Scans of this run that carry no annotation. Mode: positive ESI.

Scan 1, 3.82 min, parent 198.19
-----
165.0549:100
166.0581:32
-----

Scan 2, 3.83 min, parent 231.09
-----
187.0624:4
215.0577:100
216.0611:25
-----

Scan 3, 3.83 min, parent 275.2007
-----
55.0550:16
55.9351:4
67.0549:17
69.0705:20
79.0548:11
81.0704:30
83.0861:16
91.0547:37
93.0702:19
95.0859:21
97.1018:9
105.0703:79
107.0859:17
109.1014:11
117.0701:8
119.0858:67
121.1014:11
131.0856:23
133.1013:100
134.1045:6
135.1170:8
143.0860:6
145.1012:44
147.1169:60
157.1015:6
159.1169:25
161.1326:15
169.1020:4
171.1168:7
173.1330:10
175.1120:5
183.1172:6
197.1328:6
239.1797:6
257.1909:8
275.2007:61
-----

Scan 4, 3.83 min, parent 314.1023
-----
284.0552:100
285.0592:8
299.0785:48
314.1021:46
-----

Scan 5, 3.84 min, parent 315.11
-----
60.0451:6
284.0552:100
285.0584:31
299.0786:43
300.0819:15
315.1055:15
-----

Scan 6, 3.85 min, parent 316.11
-----
60.0451:5
284.0556:13
285.0586:100
286.0608:23
300.0819:42
301.0846:12
316.1078:12
-----

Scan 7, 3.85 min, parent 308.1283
-----
278.0809:22
279.0842:2
290.1171:1
293.1045:6
308.1280:100
-----

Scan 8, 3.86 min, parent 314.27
-----
60.0451:9
284.0550:100
285.0582:10
299.0785:70
300.0815:8
-----

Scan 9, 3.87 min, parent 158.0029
-----
55.9351:18
74.9381:5
78.9975:20
88.0761:4
90.9481:4
97.0079:24
102.0916:9
106.9922:100
107.9507:4
114.9716:3
115.9642:14
117.9596:8
125.0026:77
128.9508:23
135.9452:11
146.9611:5
-----

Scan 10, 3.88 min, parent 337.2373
-----
65.9101:18
67.0547:8
81.0704:39
93.0702:24
95.0858:35
105.0702:10
107.0860:51
109.1014:35
111.0805:7
119.0857:21
121.1013:40
123.0807:8
123.1168:8
133.1012:31
135.0805:100
135.1166:31
137.0955:10
139.0752:19
147.1168:35
149.0962:28
149.1323:11
153.0909:22
157.1006:8
159.1169:21
161.1322:11
165.1275:7
167.1067:9
187.1479:12
213.1620:7
255.1170:23
259.2047:9
271.2058:9
273.1274:12
283.2042:10
307.0400:22
337.2370:37
-----

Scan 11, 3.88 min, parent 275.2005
-----
55.0549:17
67.0547:18
69.0704:20
79.0547:12
81.0704:28
83.0860:14
91.0546:32
93.0703:19
95.0859:20
97.1014:7
105.0702:67
107.0857:12
109.1013:7
117.0699:8
119.0857:60
121.1016:9
125.0960:5
131.0854:22
133.1012:100
134.1042:7
135.1168:7
143.0854:6
145.1011:33
147.1167:53
159.1168:25
161.1323:12
169.1012:5
171.1164:8
173.1327:8
183.1166:5
197.1323:5
239.1792:6
243.0517:13
257.1889:5
261.0627:10
275.2001:51
-----

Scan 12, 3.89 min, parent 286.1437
-----
63.9502:5
105.0703:1
206.0810:5
226.1228:2
232.0968:1
239.0939:3
240.2317:2
254.1174:16
255.1211:2
256.0969:6
256.1324:2
258.0743:1
271.0924:1
271.1202:14
272.1237:1
286.1438:100
-----

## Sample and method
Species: Euphorbiaceae
Acquired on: Q-Exactive Plus
Study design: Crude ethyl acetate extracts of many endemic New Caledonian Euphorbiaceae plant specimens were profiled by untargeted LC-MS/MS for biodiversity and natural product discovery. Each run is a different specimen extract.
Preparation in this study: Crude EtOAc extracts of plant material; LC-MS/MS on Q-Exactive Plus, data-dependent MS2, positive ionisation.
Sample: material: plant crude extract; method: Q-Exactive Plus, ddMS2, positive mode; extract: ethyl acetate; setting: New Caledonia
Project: New Caledonian Euphorbiaceae part2
Repository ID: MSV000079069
